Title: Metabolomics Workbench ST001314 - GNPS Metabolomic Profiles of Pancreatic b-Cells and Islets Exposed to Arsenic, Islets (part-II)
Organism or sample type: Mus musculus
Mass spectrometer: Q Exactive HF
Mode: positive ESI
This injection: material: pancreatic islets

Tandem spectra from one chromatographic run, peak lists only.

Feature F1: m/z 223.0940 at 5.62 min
84.960	23
105.935	5
144.992	6
145.966	8
149.023	7
149.961	8
162.998	12
163.030	5
163.978	8
177.966	19
192.966	8
195.977	6
208.958	6
223.094	100

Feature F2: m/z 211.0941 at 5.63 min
80.948	2
84.959	5
104.963	5
118.943	2
123.041	23
132.903	4
132.958	6
150.969	10
164.946	3
164.977	3
168.945	3
179.067	4
196.997	2
211.093	100

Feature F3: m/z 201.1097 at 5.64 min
106.943	29
108.959	40
116.967	7
130.982	10
136.955	7
144.013	33
144.997	45
145.050	10
154.965	46
159.013	94
172.952	9
173.028	6
186.967	12
187.019	100

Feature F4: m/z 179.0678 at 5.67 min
72.937	11
84.960	29
90.948	27
104.963	29
118.942	19
119.019	23
122.974	11
132.955	27
136.953	16
146.994	11
147.020	12
150.968	22
159.012	12
179.064	100

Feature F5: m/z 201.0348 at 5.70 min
106.943	23
108.959	37
114.055	8
124.955	6
130.981	9
132.903	10
136.954	8
144.013	31
144.997	38
154.965	41
159.013	85
172.951	7
186.967	10
187.019	100

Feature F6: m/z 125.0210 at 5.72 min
56.965	2
60.987	2
78.997	4
79.054	3
81.070	2
88.953	7
92.950	3
93.012	10
97.008	14
97.028	3
97.065	8
107.048	3
107.086	2
111.023	100

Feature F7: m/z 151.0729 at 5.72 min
56.943	9
72.937	21
74.953	11
84.960	10
86.954	24
88.968	22
90.948	26
101.008	12
102.948	14
104.963	100
118.979	15
119.019	49
122.974	25
136.990	13

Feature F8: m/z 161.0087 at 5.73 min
96.938	46
114.948	33
115.014	79
116.966	29
127.035	35
129.031	65
130.981	17
132.957	45
133.025	15
146.973	29
146.994	84
147.022	18
159.013	100
161.010	39

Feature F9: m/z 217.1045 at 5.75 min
84.959	4
144.997	3
154.996	6
170.989	3
173.006	10
185.006	20
186.968	6
187.020	3
189.001	14
199.022	5
202.965	9
203.016	65
204.016	3
217.104	100

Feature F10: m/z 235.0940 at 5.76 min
84.959	2
119.002	3
145.018	2
163.028	5
179.106	2
189.043	5
190.967	6
202.972	2
203.022	2
207.054	16
220.904	2
220.982	7
221.979	3
235.093	100

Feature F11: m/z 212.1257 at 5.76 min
83.022	5
84.960	10
88.076	2
168.974	7
170.965	2
180.099	100
181.102	3
182.990	3
198.989	10
212.129	18

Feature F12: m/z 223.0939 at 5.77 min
84.960	23
144.990	6
145.966	6
149.024	6
149.961	5
162.999	14
163.030	4
163.977	6
167.971	4
177.965	19
192.964	7
195.978	7
208.958	7
223.094	100

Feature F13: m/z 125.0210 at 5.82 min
78.997	3
79.054	3
88.952	6
92.949	3
93.013	11
97.008	16
97.064	4
107.086	3
111.023	100

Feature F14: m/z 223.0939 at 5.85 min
84.960	24
90.947	5
144.994	5
145.967	7
149.023	5
149.962	6
162.999	12
163.978	8
177.966	22
190.996	5
192.965	7
195.975	6
208.957	6
223.094	100

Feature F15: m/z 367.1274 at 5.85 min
145.018	2
163.028	6
189.043	9
207.054	12
233.069	19
251.080	7
277.095	19
321.121	100
322.126	4

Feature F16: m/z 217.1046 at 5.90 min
84.959	6
144.996	3
154.994	5
170.989	4
173.006	11
185.006	23
186.967	4
189.001	15
189.039	3
199.022	7
202.964	12
203.016	70
204.017	3
217.104	100

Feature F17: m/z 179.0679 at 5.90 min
72.937	12
84.960	31
86.955	9
90.947	21
103.939	9
104.963	23
118.943	16
119.018	19
122.974	10
132.959	24
136.952	13
147.020	11
150.968	18
179.064	100

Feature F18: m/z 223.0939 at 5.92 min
84.959	25
90.947	6
144.992	5
145.966	9
149.961	7
162.999	14
163.030	5
163.978	10
177.965	20
191.069	5
192.965	6
195.975	6
208.958	8
223.094	100

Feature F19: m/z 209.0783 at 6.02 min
84.960	100
98.986	10
102.970	17
116.999	6
131.002	4
135.008	3
144.994	20
145.966	4
149.012	6
163.003	48
163.978	3
177.009	6
181.011	6
209.080	30

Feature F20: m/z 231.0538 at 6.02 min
84.959	8
173.005	2
181.017	10
183.912	5
184.969	5
185.005	2
187.020	3
198.986	14
199.028	47
199.096	3
201.924	3
203.018	7
217.038	100
217.954	3

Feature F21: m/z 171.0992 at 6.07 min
72.044	5
78.950	6
88.952	28
89.071	10
112.966	10
114.971	8
115.970	4
128.986	11
129.986	7
143.002	8
155.002	6
157.018	100
158.017	63
171.099	25

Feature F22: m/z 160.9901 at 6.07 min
96.938	48
114.949	35
115.015	92
116.965	23
127.034	32
129.030	74
130.982	16
132.957	50
133.025	17
145.000	12
146.973	35
146.994	89
147.022	21
159.013	100

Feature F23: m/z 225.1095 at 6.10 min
84.960	12
132.904	3
132.959	3
160.953	3
164.977	3
178.967	5
193.085	18
193.125	4
207.101	6
210.950	12
225.111	100

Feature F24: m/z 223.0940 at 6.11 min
84.960	38
90.947	11
104.951	9
105.934	8
144.992	10
145.966	15
149.022	9
149.962	11
162.999	20
163.976	16
177.965	37
195.977	13
208.956	10
223.093	100

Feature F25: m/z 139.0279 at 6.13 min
74.096	89
84.960	100
88.952	76
90.952	6
96.079	7
97.008	5
97.065	7
102.971	19
106.963	14
111.023	27
112.966	5
114.089	18
120.981	6
125.039	16

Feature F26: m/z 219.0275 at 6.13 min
84.960	5
156.991	3
172.950	5
172.987	3
173.015	2
175.001	16
187.000	15
189.018	3
190.995	19
191.056	6
201.045	3
203.143	5
205.011	100
205.056	2

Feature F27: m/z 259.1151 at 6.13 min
84.960	17
168.924	14
183.912	25
185.927	13
201.922	13
203.937	32
212.946	15
213.918	16
213.961	18
227.936	26
230.961	15
231.970	18
244.923	14
259.116	100

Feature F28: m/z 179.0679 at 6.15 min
72.937	23
74.952	24
84.960	100
86.955	24
90.948	64
104.963	68
118.943	41
119.018	69
132.956	70
136.953	33
146.995	25
147.021	38
150.967	65
159.013	35

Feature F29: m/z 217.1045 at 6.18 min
84.960	5
144.996	3
154.996	4
170.989	4
173.007	12
185.007	22
185.043	3
186.968	5
189.001	19
199.022	6
202.964	13
203.016	75
204.017	3
217.104	100

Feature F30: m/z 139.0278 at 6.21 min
74.096	90
84.960	100
88.952	72
90.952	4
96.078	6
97.065	4
102.970	15
106.963	14
111.023	20
114.089	12
120.981	7
121.042	4
124.973	4
125.039	14

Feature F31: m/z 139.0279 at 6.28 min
74.096	100
84.960	82
88.952	65
93.069	4
96.078	5
97.008	6
97.065	5
102.970	19
106.963	12
111.023	24
112.966	6
114.089	21
121.039	5
125.039	12

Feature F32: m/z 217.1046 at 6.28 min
84.959	3
154.995	5
155.070	4
170.991	4
173.006	13
173.082	3
185.007	23
186.969	5
189.001	16
199.021	6
202.964	13
203.016	68
204.016	3
217.105	100

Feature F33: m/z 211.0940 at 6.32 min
80.947	5
84.959	12
90.947	5
104.963	9
123.041	44
132.902	9
132.958	14
150.969	22
164.947	9
178.994	5
179.028	12
196.920	5
196.995	6
211.093	100

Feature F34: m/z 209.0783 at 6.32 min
84.960	85
98.987	8
101.986	3
102.970	13
116.998	5
120.980	3
144.994	17
145.966	2
149.013	4
163.003	39
163.977	3
177.010	4
181.009	5
209.078	100

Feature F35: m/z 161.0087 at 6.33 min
96.938	44
114.948	28
115.014	90
116.965	25
127.034	43
129.030	80
130.981	16
132.959	48
133.025	18
146.973	29
146.993	81
147.022	21
159.013	100
161.010	33

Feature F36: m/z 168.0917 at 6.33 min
72.044	3
74.931	2
78.950	4
84.960	3
87.955	2
88.952	26
89.071	5
96.960	2
106.963	6
114.971	10
128.986	12
143.002	7
155.002	6
157.018	100

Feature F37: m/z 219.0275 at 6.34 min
84.959	4
154.941	3
156.991	5
172.950	4
172.984	3
173.014	2
175.001	17
187.000	13
189.014	3
190.994	17
191.058	3
203.143	5
205.011	100
206.979	3

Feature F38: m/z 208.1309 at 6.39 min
84.960	100
98.987	9
101.986	3
102.970	16
116.997	5
120.980	3
144.994	20
147.966	3
149.012	5
149.060	3
163.002	44
177.008	5
181.013	6
208.134	18

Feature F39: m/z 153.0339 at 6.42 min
70.980	2
84.960	100
88.953	16
93.033	2
102.970	10
106.963	3
111.023	8
111.044	2
116.986	4
125.039	5
125.060	3
134.997	3
139.016	2

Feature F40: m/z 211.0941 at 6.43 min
80.948	11
84.960	12
104.964	12
123.042	38
132.903	11
132.959	12
137.058	9
150.969	22
153.052	9
179.027	12
179.067	6
193.087	8
196.998	10
211.093	100

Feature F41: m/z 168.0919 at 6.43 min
72.044	3
78.950	5
84.960	3
88.952	25
89.071	5
96.961	2
106.963	5
114.971	11
128.986	12
129.958	2
143.002	7
155.002	6
157.018	100

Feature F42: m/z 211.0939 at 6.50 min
84.959	14
90.947	7
104.964	8
118.943	9
123.041	33
132.959	14
137.059	12
150.969	22
164.948	8
164.979	8
168.947	8
179.027	14
196.997	8
211.093	100

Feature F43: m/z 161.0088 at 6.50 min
96.938	45
114.948	29
115.014	100
116.965	24
127.035	44
129.030	87
130.981	15
132.957	40
133.025	23
146.973	25
146.994	72
147.021	17
159.013	95
161.010	27

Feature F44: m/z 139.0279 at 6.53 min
74.096	100
84.960	77
88.952	69
90.952	5
93.070	5
96.078	8
97.064	5
102.970	11
106.963	13
111.023	23
114.089	20
120.962	4
120.981	7
125.039	18

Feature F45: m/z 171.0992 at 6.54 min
79.948	1
88.953	5
89.071	2
94.955	1
112.965	1
114.970	1
128.986	3
143.002	1
144.000	1
155.002	2
157.018	21
158.017	11
171.099	100

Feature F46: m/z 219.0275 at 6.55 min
84.960	5
156.991	4
172.949	4
172.986	3
173.012	3
175.001	16
187.000	14
189.017	3
190.995	17
191.060	3
203.143	4
205.011	100
206.980	3
219.024	11

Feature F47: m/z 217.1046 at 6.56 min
80.947	4
84.960	5
123.080	5
154.996	5
170.991	3
173.006	9
174.933	3
185.006	22
186.969	6
189.000	17
199.022	6
202.965	14
203.017	70
217.105	100

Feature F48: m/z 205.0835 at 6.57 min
84.960	15
127.956	7
144.992	10
145.967	21
158.965	7
159.946	7
163.003	19
163.977	21
172.985	11
176.980	7
177.956	41
190.996	100
191.971	34
205.083	63

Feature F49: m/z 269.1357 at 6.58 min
84.960	19
123.041	48
181.083	100
192.964	5
204.964	6
210.897	8
219.030	6
222.898	8
222.973	16
228.906	5
236.995	4
237.044	14
240.909	13
255.052	5

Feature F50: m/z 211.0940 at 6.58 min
80.948	8
84.959	13
104.963	9
123.042	27
132.903	9
132.959	13
150.968	22
164.948	8
165.007	7
168.947	10
179.028	9
193.082	7
197.001	8
211.093	100

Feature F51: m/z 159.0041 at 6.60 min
96.938	39
113.019	12
114.948	28
115.015	100
116.965	21
127.034	36
129.030	78
130.981	11
132.959	40
133.025	19
144.999	11
146.973	29
146.994	58
147.022	19

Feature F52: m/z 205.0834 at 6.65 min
84.960	16
127.956	9
144.992	10
145.966	22
158.965	8
159.015	7
163.002	19
163.976	19
172.984	13
176.979	8
177.956	42
190.996	100
191.970	34
205.082	17

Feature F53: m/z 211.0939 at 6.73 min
84.959	9
88.968	4
104.963	7
118.943	3
122.972	3
123.041	27
132.902	8
132.959	8
150.969	16
151.076	3
164.947	6
179.026	10
196.995	7
211.093	100

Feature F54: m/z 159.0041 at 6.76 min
88.021	10
96.937	41
113.019	15
114.948	28
115.014	100
116.966	20
127.034	43
129.030	91
130.981	11
132.958	44
133.025	20
146.973	31
146.993	66
147.021	18

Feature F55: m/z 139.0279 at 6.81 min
74.096	100
74.931	5
84.960	63
88.952	61
90.952	5
93.070	5
96.078	5
102.970	12
106.963	10
111.023	19
112.966	6
114.089	19
120.981	7
125.039	19

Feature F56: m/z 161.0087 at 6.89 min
96.937	35
113.019	16
114.948	24
115.014	100
116.966	22
127.034	40
129.030	90
132.959	34
133.025	22
146.973	27
146.994	63
147.021	17
159.013	70
161.011	19

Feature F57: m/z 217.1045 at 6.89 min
80.947	4
84.959	5
154.993	5
156.100	5
170.988	4
173.006	11
185.007	25
186.967	5
188.999	16
199.022	8
202.961	12
203.016	79
204.016	4
217.102	100

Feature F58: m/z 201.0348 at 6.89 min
93.936	8
106.943	28
108.959	44
116.967	6
124.955	6
130.982	9
136.952	9
144.013	32
144.997	39
154.965	55
159.013	82
172.976	8
186.963	6
187.019	100

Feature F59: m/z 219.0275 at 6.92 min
84.960	5
156.990	3
172.949	3
172.985	3
175.001	16
187.000	14
189.015	3
190.995	17
191.059	3
203.142	5
204.966	3
205.011	100
205.056	3
206.980	3

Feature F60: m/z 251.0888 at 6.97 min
84.960	5
98.984	16
174.955	7
188.969	39
192.964	14
204.965	5
205.012	9
206.980	100
207.980	8
218.981	38
220.995	9
222.978	8
236.991	71
251.088	22

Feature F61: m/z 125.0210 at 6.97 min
78.997	2
79.055	3
88.953	4
92.950	2
93.013	15
97.008	17
97.064	3
111.023	100

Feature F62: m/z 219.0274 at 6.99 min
84.960	5
156.991	5
172.951	4
172.987	3
173.015	2
175.001	17
186.999	16
189.016	3
190.994	16
191.060	4
203.144	5
205.011	100
205.056	2
219.024	11

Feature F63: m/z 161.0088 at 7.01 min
96.937	39
113.019	15
114.949	25
115.015	100
116.965	16
127.034	42
129.030	90
132.958	40
133.025	21
146.973	26
146.993	66
147.021	21
159.013	83
161.010	20

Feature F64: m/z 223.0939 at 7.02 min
84.960	51
90.947	11
105.935	13
145.967	14
149.024	13
149.961	13
162.995	19
163.028	10
163.978	16
165.049	10
177.966	50
195.979	12
208.960	11
223.092	100

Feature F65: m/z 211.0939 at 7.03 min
80.947	7
84.959	16
104.963	8
123.042	21
132.903	7
132.958	11
150.968	16
151.075	8
168.947	8
179.027	11
179.065	9
193.085	8
196.997	8
211.093	100

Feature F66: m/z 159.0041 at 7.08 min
80.945	10
96.937	32
113.019	14
114.949	22
115.014	100
116.966	18
127.034	41
129.030	86
130.981	12
132.957	41
133.024	18
146.973	24
146.993	55
147.020	16

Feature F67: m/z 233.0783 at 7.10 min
84.960	13
158.928	8
172.949	16
173.012	9
175.001	17
187.029	11
189.017	34
200.983	10
201.018	8
204.970	7
205.009	44
218.952	7
219.028	100
233.078	71

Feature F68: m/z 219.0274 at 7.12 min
84.960	3
156.992	4
172.950	4
172.984	2
173.014	2
175.001	15
187.000	16
190.994	16
191.060	4
200.926	2
203.142	4
204.967	2
205.011	100

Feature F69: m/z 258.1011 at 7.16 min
84.959	2
208.064	4
226.074	31
244.085	100
245.089	3

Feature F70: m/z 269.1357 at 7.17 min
84.960	10
123.042	41
155.068	8
181.083	65
192.964	7
209.118	6
210.895	4
222.900	9
222.976	15
228.909	6
240.910	15
251.128	5
255.059	5
269.138	100

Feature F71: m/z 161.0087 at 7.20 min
96.938	36
113.019	15
114.948	20
115.014	100
116.966	15
127.034	39
129.030	83
132.959	37
133.025	18
146.973	22
146.993	49
147.020	16
159.013	67
161.010	17

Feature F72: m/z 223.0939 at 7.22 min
84.960	27
104.950	5
105.935	7
145.966	9
149.023	7
149.961	7
162.998	14
163.029	6
163.977	15
167.971	7
177.965	30
191.027	6
195.977	10
223.094	100

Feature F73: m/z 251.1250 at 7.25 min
98.984	14
174.955	6
188.969	32
192.965	14
193.083	49
204.966	8
205.013	8
206.980	92
207.980	8
218.980	33
220.995	9
222.975	7
236.990	66
251.128	100

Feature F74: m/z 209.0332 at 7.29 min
84.960	100
98.987	10
101.986	3
102.970	17
116.999	6
120.981	4
135.006	3
144.994	19
145.967	3
149.011	4
163.002	45
163.977	2
177.009	6
181.009	6

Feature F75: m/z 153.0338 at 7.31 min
56.965	3
70.980	4
84.960	100
88.952	24
93.012	2
102.970	11
104.948	3
106.963	5
111.023	12
116.986	4
120.980	2
125.039	7
134.996	3
139.019	4

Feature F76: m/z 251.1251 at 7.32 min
98.984	15
174.954	7
188.969	35
192.964	15
193.083	13
204.965	6
205.013	9
206.980	100
207.982	6
218.980	35
220.994	8
222.976	8
236.990	72
237.990	7

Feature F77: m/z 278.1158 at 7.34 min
80.948	7
84.959	14
90.976	3
158.927	21
176.938	10
186.922	10
204.933	14
214.917	15
221.212	3
222.943	4
232.927	80
246.948	5
250.938	40
278.115	100

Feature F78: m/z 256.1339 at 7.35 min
84.960	31
98.090	18
103.061	42
131.056	31
150.085	21
159.052	14
178.080	20
196.921	22
200.918	17
214.933	23
216.912	17
228.091	83
242.929	100
246.101	33

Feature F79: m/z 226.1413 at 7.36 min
84.959	3
90.976	4
161.064	3
183.077	3
194.115	100
195.119	2
205.091	7
226.142	27

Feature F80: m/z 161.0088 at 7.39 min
96.938	33
113.019	16
114.948	23
115.014	100
116.966	17
127.035	44
129.030	91
132.959	35
133.025	22
146.973	22
146.994	55
147.021	17
159.013	67
161.011	18

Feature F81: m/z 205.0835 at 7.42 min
84.959	16
127.956	10
144.993	9
145.967	27
158.965	13
159.014	11
159.945	9
163.002	21
163.977	24
172.985	13
177.956	52
190.996	100
191.971	43
205.081	41

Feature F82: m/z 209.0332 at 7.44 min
84.960	100
98.987	10
101.986	3
102.970	17
116.999	5
120.981	4
135.008	3
144.994	16
145.966	2
149.012	4
163.002	43
163.976	3
177.009	5
181.007	4

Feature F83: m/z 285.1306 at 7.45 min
84.960	28
123.041	56
123.059	7
137.058	16
159.065	13
187.007	10
197.078	60
211.093	29
225.044	7
238.946	11
242.930	38
256.883	14
285.134	100

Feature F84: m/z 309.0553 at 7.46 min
90.977	21
159.065	11
179.029	3
181.047	24
197.040	6
218.867	3
221.040	4
241.068	100
242.072	4
263.900	3

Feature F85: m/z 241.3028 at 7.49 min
159.065	27
181.047	100
181.084	6
220.230	8

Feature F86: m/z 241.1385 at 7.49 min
65.019	5
159.065	30
167.999	4
181.047	100
182.948	4

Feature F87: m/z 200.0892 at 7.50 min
106.943	36
108.959	58
130.981	9
136.954	13
144.015	31
144.997	45
153.968	26
154.965	66
158.017	15
159.013	91
172.975	9
186.023	19
187.019	100
200.089	70

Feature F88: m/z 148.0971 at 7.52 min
84.960	100
88.076	3
102.970	16
111.023	3
120.981	4
125.003	2

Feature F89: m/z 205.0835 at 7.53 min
84.960	18
96.963	9
127.956	8
144.994	8
145.966	26
158.964	12
159.014	11
163.002	17
163.977	25
172.985	15
177.956	47
190.996	100
191.971	43
205.082	32

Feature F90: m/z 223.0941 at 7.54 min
84.959	18
90.947	4
104.950	3
145.966	8
149.023	4
149.961	7
162.997	6
163.028	4
163.977	9
177.965	18
191.027	4
191.978	3
195.975	5
223.093	100

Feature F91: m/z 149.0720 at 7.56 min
72.937	19
84.960	99
85.963	46
86.954	22
88.968	18
90.948	23
101.008	8
102.947	14
102.970	12
104.963	100
118.979	20
119.019	35
122.974	28
136.990	16
